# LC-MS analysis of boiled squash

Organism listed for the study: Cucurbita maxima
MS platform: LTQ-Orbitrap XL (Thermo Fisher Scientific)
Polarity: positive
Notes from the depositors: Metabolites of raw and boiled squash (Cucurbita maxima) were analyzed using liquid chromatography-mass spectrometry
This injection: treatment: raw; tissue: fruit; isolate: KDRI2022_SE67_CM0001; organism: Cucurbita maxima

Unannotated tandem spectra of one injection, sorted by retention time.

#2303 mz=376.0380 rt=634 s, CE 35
307.9939 100
308.9705 5

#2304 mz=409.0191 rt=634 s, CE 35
235.0169 2
275.0646 3
301.1141 2
319.0254 15
329.0402 1
345.0147 2
346.9438 8
362.9210 7
373.0332 6
390.9903 100

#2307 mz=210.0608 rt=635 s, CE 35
174.9130 9
192.8764 100
194.0396 1

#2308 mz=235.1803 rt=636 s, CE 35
74.1094 1
86.0658 100
87.0523 6
179.1415 1

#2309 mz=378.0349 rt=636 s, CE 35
308.0204 14
309.1294 21
310.0032 100
311.0133 6
359.8867 1

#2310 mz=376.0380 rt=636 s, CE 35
307.9653 100

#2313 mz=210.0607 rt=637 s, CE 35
174.9565 10
192.9064 100

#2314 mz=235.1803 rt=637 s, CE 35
74.1469 1
86.0425 100
87.0534 6

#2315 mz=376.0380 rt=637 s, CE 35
307.9935 100
309.0082 6

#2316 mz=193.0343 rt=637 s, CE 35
135.0619 5
137.1602 7
147.0890 16
149.1812 4
151.9924 20
161.1903 8
165.1185 22
170.1392 4
175.0586 100
176.1506 6

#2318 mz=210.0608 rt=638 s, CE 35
174.9286 10
192.8970 100

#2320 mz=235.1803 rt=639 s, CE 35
74.1165 1
86.0569 100
87.1861 5

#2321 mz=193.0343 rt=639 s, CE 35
146.9367 8
174.9406 100

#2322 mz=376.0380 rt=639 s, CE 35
307.9782 100

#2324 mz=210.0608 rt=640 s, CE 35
174.9713 10
192.8229 100
193.8760 2

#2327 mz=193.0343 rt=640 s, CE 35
146.9240 8
174.9027 100

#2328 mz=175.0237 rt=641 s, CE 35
88.0844 62
122.0390 65
129.0734 49
130.0678 61
132.0767 8
133.1390 31
146.9671 100
157.0222 77
158.1871 8
160.1950 6

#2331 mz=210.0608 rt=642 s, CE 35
174.9676 10
192.9196 100
193.9552 1

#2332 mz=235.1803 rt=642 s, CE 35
86.0699 100
87.0567 5
179.2016 1

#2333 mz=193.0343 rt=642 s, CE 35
146.9490 8
148.1321 1
150.9592 2
151.9946 2
174.9214 100

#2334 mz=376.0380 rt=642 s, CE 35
307.9838 100

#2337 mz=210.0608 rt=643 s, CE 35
174.9678 10
192.8974 100

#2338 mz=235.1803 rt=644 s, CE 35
74.1375 3
86.0613 100
87.1479 5

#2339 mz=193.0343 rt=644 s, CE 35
147.0021 14
148.1089 5
150.0894 1
150.9954 6
151.9694 9
153.0008 2
164.0869 2
165.1255 2
174.8990 100
176.0034 2

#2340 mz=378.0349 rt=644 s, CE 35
308.1659 2
309.9175 100
331.9997 1
360.1405 3

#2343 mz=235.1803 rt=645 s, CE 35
74.0428 3
86.0605 100
87.0571 5

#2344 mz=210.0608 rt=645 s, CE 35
164.0687 1
174.9621 10
192.9017 100

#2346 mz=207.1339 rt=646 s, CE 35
162.0766 100

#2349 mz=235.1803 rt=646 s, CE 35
74.0795 2
86.0774 100
87.1425 5

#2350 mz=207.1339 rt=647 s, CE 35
162.0614 100
188.0025 2

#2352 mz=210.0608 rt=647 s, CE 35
164.0247 2
175.0186 7
192.8970 100

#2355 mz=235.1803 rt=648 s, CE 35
74.0482 2
86.0219 100
87.1273 6

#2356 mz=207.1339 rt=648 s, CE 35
162.0483 100
188.0943 3

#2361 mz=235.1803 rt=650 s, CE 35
74.1134 1
86.0714 100
87.1271 5

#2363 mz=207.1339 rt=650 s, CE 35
162.0862 100
188.0108 4

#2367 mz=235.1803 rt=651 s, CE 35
86.0609 100
87.0576 5

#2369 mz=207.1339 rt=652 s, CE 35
162.0172 100
188.0409 5

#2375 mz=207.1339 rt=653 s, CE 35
160.0164 1
162.0907 100
188.0065 6

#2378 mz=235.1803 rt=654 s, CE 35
86.0582 100

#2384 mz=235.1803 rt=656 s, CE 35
86.0770 100
87.1310 5

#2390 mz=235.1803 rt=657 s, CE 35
86.0432 100
87.1289 5

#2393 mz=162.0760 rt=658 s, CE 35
102.0641 6
116.0241 100
117.1245 3
120.0113 13
143.9255 12
145.1070 1

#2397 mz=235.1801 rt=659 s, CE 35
86.0481 100
87.1482 6

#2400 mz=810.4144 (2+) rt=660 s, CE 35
666.0020 17
679.7700 50
680.3981 13
722.4807 15
736.4778 100
787.9789 16
1065.3621 10
1164.5100 24
1165.5674 7
1221.4688 11

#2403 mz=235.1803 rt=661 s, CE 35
86.0316 100
87.1424 6

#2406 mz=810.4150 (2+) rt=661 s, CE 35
665.9553 15
680.0247 48
722.5421 13
736.4516 100
787.7714 14
793.1469 8
1065.4241 10
1164.4771 21
1165.4794 7
1221.5212 10

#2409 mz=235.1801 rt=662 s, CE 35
86.0167 100
87.0489 6

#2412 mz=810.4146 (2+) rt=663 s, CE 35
666.0035 18
679.7792 44
680.4080 13
722.4105 13
736.5185 100
787.8721 11
793.4285 11
1065.4413 11
1164.5016 26
1221.5215 11

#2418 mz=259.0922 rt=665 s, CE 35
84.0625 2
130.0352 100

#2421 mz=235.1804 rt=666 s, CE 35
86.0519 100
87.1579 5

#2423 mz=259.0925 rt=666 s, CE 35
84.0513 2
130.1438 100

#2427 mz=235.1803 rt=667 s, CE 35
86.0619 100

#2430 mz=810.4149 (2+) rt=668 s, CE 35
666.0189 15
679.9276 55
722.5103 14
736.4100 100
787.9944 18
793.1730 8
1065.4418 10
1164.4742 26
1165.6235 6
1221.5605 12

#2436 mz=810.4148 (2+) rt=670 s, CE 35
665.9851 19
679.9542 74
722.3536 15
736.3054 100
736.9262 31
787.8646 18
801.6799 12
1065.4316 13
1164.4756 33
1221.5231 17

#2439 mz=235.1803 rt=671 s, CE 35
86.0357 100
87.1346 5

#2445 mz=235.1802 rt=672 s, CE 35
86.0299 100
87.1339 5

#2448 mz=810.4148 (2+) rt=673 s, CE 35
665.7759 14
679.8435 64
722.5292 17
736.2892 100
736.9006 30
787.9695 23
793.0950 12
1065.4873 12
1164.5334 31
1221.5432 14

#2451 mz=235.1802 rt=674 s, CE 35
86.0372 100
87.0515 6

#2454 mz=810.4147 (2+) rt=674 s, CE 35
666.0002 20
680.0014 62
722.6445 20
736.2979 100
736.9239 28
788.0779 23
1065.4666 14
1164.4897 32
1165.6390 9
1221.4628 14

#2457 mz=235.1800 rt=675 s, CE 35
86.0823 100
87.0414 6

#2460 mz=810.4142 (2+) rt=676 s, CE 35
666.0195 15
679.9525 56
722.3743 10
736.4697 100
787.9944 17
793.0881 8
1065.4202 12
1164.4928 25
1165.6381 7
1221.5271 12

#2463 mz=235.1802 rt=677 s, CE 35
86.0483 100
87.0319 5

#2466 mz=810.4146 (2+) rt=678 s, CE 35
665.9150 11
680.0109 55
722.3273 10
735.7695 6
736.4944 100
787.8425 13
793.2355 10
1065.4480 9
1164.5591 26
1221.5354 13

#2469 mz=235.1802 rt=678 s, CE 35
86.0274 100

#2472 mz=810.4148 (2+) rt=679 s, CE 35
666.0161 19
680.0198 64
722.5533 15
736.3402 100
736.9543 21
787.8392 20
793.1433 10
1065.4254 12
1164.4943 32
1221.4689 14

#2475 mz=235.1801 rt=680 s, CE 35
86.0561 100
87.0587 5
179.1912 1

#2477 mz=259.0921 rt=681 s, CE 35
84.1310 2
130.0236 100

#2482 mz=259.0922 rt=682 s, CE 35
84.0285 2
129.9861 100

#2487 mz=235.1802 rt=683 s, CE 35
86.0666 100
87.0409 5

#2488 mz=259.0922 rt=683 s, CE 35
84.0334 1
130.0372 100

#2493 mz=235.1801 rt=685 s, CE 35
86.0731 100
87.1647 5

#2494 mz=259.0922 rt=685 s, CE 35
84.0806 2
130.1230 100

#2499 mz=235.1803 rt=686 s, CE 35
86.0537 100

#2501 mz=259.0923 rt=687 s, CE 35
84.0269 2
130.0654 100

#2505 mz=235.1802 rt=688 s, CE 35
86.0629 100
87.0597 5

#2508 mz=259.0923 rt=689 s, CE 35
83.9741 2
130.0234 100
241.2262 1

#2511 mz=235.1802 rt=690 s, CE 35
86.0615 100
87.1311 5

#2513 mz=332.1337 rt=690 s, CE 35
108.0764 4
135.9947 4
152.1075 9
170.0632 8
314.1783 100
315.1896 13

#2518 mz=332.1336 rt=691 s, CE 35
108.0994 4
136.0155 3
152.0884 10
170.1091 9
314.1398 100
315.1376 14

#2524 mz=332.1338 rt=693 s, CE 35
134.1113 2
136.0248 3
152.0625 9
153.1586 1
170.1207 9
228.2808 1
314.1178 100
315.1567 14

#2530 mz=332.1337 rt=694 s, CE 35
108.0808 4
134.1629 1
136.0496 3
152.0857 9
170.1068 9
228.1519 3
314.1438 100
315.1758 15

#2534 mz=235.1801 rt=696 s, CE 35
86.0413 100
87.0968 5

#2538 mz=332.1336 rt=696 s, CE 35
108.1388 4
134.0694 1
136.1003 3
152.0763 8
170.0869 8
228.1148 5
314.1177 100

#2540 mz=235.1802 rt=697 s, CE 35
86.0512 100
87.0562 5

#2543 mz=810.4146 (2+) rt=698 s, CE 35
666.0931 13
680.0250 63
722.6235 15
736.0903 16
736.7577 100
788.2480 20
1065.4105 9
1164.5087 19
1165.4922 12
1221.5820 9

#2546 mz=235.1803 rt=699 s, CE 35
86.0476 100
87.1837 5

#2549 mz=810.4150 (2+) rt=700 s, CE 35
666.1380 14
679.8303 36
680.5327 27
736.5555 100
737.4069 15
788.4683 9
1065.3916 9
1164.4795 21
1165.5531 11
1221.4917 8

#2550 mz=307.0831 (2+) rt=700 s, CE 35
130.0571 83
242.7174 25
269.6643 30
275.5967 39
298.6005 75
355.1170 100
381.0934 5
409.0598 12
484.1150 50
538.0813 14

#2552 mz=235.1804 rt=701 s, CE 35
86.0396 100
87.0290 5

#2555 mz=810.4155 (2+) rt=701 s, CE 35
665.9953 15
679.7920 40
680.4102 14
722.5197 18
736.4809 100
788.0302 13
793.2202 7
1065.4923 10
1164.5293 28
1221.4972 13

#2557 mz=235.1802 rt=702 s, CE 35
86.0557 100
87.0605 5

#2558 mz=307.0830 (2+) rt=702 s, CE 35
129.9933 93
242.8590 32
269.7126 34
275.7246 42
298.6774 86
355.1320 100
356.1411 14
409.0888 12
484.1194 49
538.1473 12

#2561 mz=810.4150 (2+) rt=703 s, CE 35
666.0266 17
679.9509 60
722.5106 16
736.4943 100
787.9781 19
793.1649 10
1065.3914 12
1164.4893 27
1165.5156 6
1221.4839 13

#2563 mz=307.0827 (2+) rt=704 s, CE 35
130.0757 100
242.5416 17
243.2834 14
269.7119 32
275.7133 50
298.5718 70
299.2259 18
355.1403 100
409.0822 13
484.0953 45

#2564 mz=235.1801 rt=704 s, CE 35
86.0451 100
87.1310 6

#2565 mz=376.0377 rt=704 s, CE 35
307.9146 100
308.9661 6

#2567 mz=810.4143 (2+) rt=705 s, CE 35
665.8229 13
679.7415 40
680.3744 15
722.5274 13
736.4866 100
787.9993 18
801.6618 7
1065.4875 9
1164.4934 23
1221.5232 11

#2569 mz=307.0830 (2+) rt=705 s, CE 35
129.9882 96
242.8271 32
269.6164 27
275.7354 43
298.6793 82
355.0918 100
356.1714 12
409.0970 12
484.1163 46
538.0706 14

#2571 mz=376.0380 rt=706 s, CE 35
307.9338 100
309.0482 5

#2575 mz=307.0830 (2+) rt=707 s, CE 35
130.0594 100
242.7936 30
269.7151 34
275.7015 44
298.6635 84
355.0772 100
356.0630 14
409.0561 11
484.0562 48
538.0986 12

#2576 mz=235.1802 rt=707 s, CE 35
86.0622 100
87.1193 5

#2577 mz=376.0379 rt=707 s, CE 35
307.9370 100
309.0307 8

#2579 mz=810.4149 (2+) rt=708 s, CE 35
666.0062 16
679.9286 61
722.4034 13
736.5085 100
788.0445 18
793.5828 7
1065.4387 9
1164.4664 26
1165.5354 6
1221.5210 13

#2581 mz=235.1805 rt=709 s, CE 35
86.0728 100
87.0569 5

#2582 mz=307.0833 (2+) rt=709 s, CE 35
130.0407 100
242.7729 33
269.5623 29
275.7256 47
298.6743 88
355.0463 98
356.0504 14
409.0750 14
484.0424 54
538.0726 13

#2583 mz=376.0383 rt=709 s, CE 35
307.9241 100
308.9434 6

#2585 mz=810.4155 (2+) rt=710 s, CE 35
666.0291 22
679.9813 73
722.5909 20
736.2656 100
736.9244 35
787.9874 24
1065.4677 14
1164.4963 34
1165.5607 10
1221.5941 16

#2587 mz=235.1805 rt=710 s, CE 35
86.0468 100
87.0989 5

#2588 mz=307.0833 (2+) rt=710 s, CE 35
130.0181 100
179.1394 16
242.6202 17
269.5865 29
275.5585 35
276.3712 15
298.5753 70
299.3560 19
355.1384 99
484.0956 48

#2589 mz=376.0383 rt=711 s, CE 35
307.9536 100
309.0005 4

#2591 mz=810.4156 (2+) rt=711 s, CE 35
665.9526 15
679.9449 48
722.5140 15
736.4669 100
787.8797 13
793.1754 9
1065.4094 9
1164.4856 23
1165.5576 8
1221.4912 10

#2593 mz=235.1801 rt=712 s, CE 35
86.0512 100
87.0613 5

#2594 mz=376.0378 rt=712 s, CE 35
307.9634 100
308.9703 7

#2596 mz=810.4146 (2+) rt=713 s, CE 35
666.0739 24
679.8851 49
680.5419 52
736.3565 100
737.0794 83
787.8425 19
788.5652 17
1164.5195 28
1165.5205 18
1221.5308 14

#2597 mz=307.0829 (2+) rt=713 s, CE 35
130.0221 82
242.6976 27
269.6252 30
275.6048 37
298.5258 76
355.1404 100
381.0351 5
409.0778 15
484.1457 44
538.1041 13

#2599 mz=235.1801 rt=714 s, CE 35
86.0505 100
87.0485 5

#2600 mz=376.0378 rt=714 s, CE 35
307.9626 100
308.9666 5

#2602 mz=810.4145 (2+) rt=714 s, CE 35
665.8096 11
680.0626 72
722.6784 18
736.4051 100
737.1002 57
787.8117 12
788.6692 11
1164.4558 28
1165.5491 13
1221.4995 12
